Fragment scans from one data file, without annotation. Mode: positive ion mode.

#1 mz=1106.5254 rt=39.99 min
mz: [531.1966,565.2611,744.0488,858.6507,881.4077,897.0140,915.5096,948.7993,960.4277,962.3532,970.1876,970.7524,971.6941,983.9574,991.0127,1006.4922,1024.9165,1028.4376,1028.4668,1028.8927,1066.2590,1075.5005,1084.4009,1096.0293,1096.5244,1097.0135,1097.5312,1106.5204]
relInt: [2,12,2,2,1,1,1,1,2,1,1,1,1,1,1,2,1,2,1,1,2,1,1,3,14,5,1,100]

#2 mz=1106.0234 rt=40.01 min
mz: [276.1789,411.7637,563.1428,743.3305,807.9270,882.4145,896.8903,924.7481,926.2989,930.5765,945.9435,948.4392,968.1932,970.6817,978.9176,1008.2429,1020.4875,1027.9604,1033.6840,1042.3876,1091.4656,1092.1287,1096.0143,1096.5189,1097.0233,1097.5254,1099.8500,1106.0206]
relInt: [2,2,2,2,2,1,2,2,2,2,2,1,2,2,2,2,2,2,2,1,1,1,7,9,3,2,1,100]

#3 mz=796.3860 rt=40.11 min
mz: [44.0503,70.0659,126.0540,186.0723,204.0813,226.1501,263.1354,274.0991,635.3223,656.2914,672.3495,699.1811,701.7509,705.5516,705.7444,727.5629,734.3502,734.9444,737.9731,738.1691,764.3149,764.6419,775.2900,783.9585,789.7755,791.1638,792.3937,792.6009]
relInt: [62,100,64,61,56,48,55,50,56,46,38,61,41,38,56,57,89,62,45,64,37,59,63,61,44,57,66,46]

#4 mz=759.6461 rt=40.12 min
mz: [97.0536,116.0715,121.0477,201.1256,240.0938,254.1501,263.1352,421.2402,541.2810,561.0710,576.6107,604.3026,628.2271,628.5704,649.4291,655.3186,686.5035,704.5348,708.7283,732.9563,733.3215,733.3793,745.6730,750.4833,753.6504,753.9880,755.0023,759.6405]
relInt: [23,27,19,24,18,24,23,17,18,19,16,28,44,27,25,27,27,32,17,20,31,21,37,19,23,20,17,100]

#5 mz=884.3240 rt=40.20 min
mz: [458.1768,488.2228,653.3009,660.7957,771.1641,771.6162,775.6870,779.2394,781.7911,798.5577,803.7724,805.5748,806.9985,810.1079,811.2143,843.7343,848.1252,860.9482,861.5926,862.6014,862.8377,866.3206,868.0138,873.0143,878.0133,880.6081,881.4320,884.3232]
relInt: [21,9,11,10,10,20,10,9,22,15,22,10,21,9,13,10,22,15,9,15,21,12,19,18,16,10,13,100]

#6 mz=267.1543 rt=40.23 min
mz: [71.0836,81.9487,95.0848,96.0506,101.0250,107.0845,109.0994,123.0418,123.0810,131.0813,133.1002,135.1139,139.0406,139.9275,147.1149,157.0609,157.0976,159.0096,165.0489,167.8574,185.1321,193.1189,203.1111,204.0344,223.9729,231.1278,240.0635,249.1416]
relInt: [61,30,83,48,72,100,41,35,78,42,67,62,90,46,33,73,63,53,27,49,58,93,59,85,34,38,35,30]

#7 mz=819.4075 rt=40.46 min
mz: [105.1407,215.1387,244.1320,337.2139,391.1759,456.2697,457.0437,483.7747,549.2374,556.3172,609.2443,633.3963,633.9927,653.8228,661.3315,688.0997,723.0488,726.6046,726.8753,730.2845,736.7245,754.7567,807.8467,811.3918,811.6331,813.9774,815.1782,819.4128]
relInt: [9,10,9,8,8,9,7,9,7,7,11,7,20,6,15,11,8,15,13,5,6,10,6,6,10,7,20,100]

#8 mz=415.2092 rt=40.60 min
mz: [46.0651,64.9766,126.0234,136.9694,142.9379,173.1310,184.1680,202.0603,213.1281,220.0714,224.1051,241.1341,249.1082,267.1131,285.1206,299.1328,301.1494,309.1222,311.1065,327.1334,337.1263,342.1288,354.1357,355.1701,383.6646,397.1490,398.1383,415.2088]
relInt: [5,5,8,6,100,7,5,4,8,4,8,6,5,10,13,4,7,4,4,9,11,5,4,4,5,31,12,9]

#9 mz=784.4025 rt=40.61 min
mz: [404.8664,505.2187,578.2535,624.6411,682.5930,687.3435,687.5979,687.8446,688.0959,691.5878,691.8376,692.0840,692.3410,693.0799,693.5547,694.5474,695.5848,696.0740,696.1288,698.5305,706.3198,710.1068,714.2964,740.5314,764.1819,767.2227,769.8309,784.4037]
relInt: [21,22,13,23,16,53,45,25,18,48,27,35,23,16,16,14,23,15,14,12,12,13,19,22,17,14,18,100]

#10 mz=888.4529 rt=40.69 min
mz: [71.0680,110.0689,138.0535,165.0845,352.1795,657.3414,686.2795,698.0781,743.3328,757.1359,764.7631,769.1132,774.1955,791.4766,792.5790,800.7356,815.6030,829.8022,830.2142,836.7630,840.4263,841.0397,866.7451,868.4147,871.4379,880.4294,883.3812,888.4446]
relInt: [5,5,4,5,3,4,5,6,3,5,5,5,4,4,3,3,4,6,5,3,7,3,5,4,3,6,5,100]

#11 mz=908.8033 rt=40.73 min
mz: [70.0651,155.0779,263.1368,310.1087,409.2009,450.7128,531.2315,563.2836,577.7717,595.3336,731.8467,732.3377,741.3619,768.8217,791.9103,808.8798,809.3861,809.8802,833.8717,836.4694,839.9781,842.1877,853.4219,874.6207,894.4204,898.0027,903.4531,908.7988]
relInt: [3,2,4,2,3,1,1,2,2,1,2,4,1,3,3,7,3,2,2,2,2,2,3,2,2,2,2,100]

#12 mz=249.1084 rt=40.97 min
mz: [44.0512,71.0486,83.0492,83.0839,105.0684,114.8730,116.0623,118.0629,119.0847,126.9430,128.8700,133.0601,147.0807,153.0528,158.8642,159.8633,159.9223,161.0941,162.9001,165.0514,185.8843,193.1179,204.1072,207.0599,247.1441]
relInt: [8,33,100,51,39,21,46,18,44,20,49,65,22,42,21,20,20,29,45,72,17,15,21,47,6]

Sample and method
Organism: Homo sapiens
Acquired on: 6545 Q-TOF LC/MS
Dataset: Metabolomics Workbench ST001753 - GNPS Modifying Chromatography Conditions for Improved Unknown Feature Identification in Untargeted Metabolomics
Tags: GNPS
Repository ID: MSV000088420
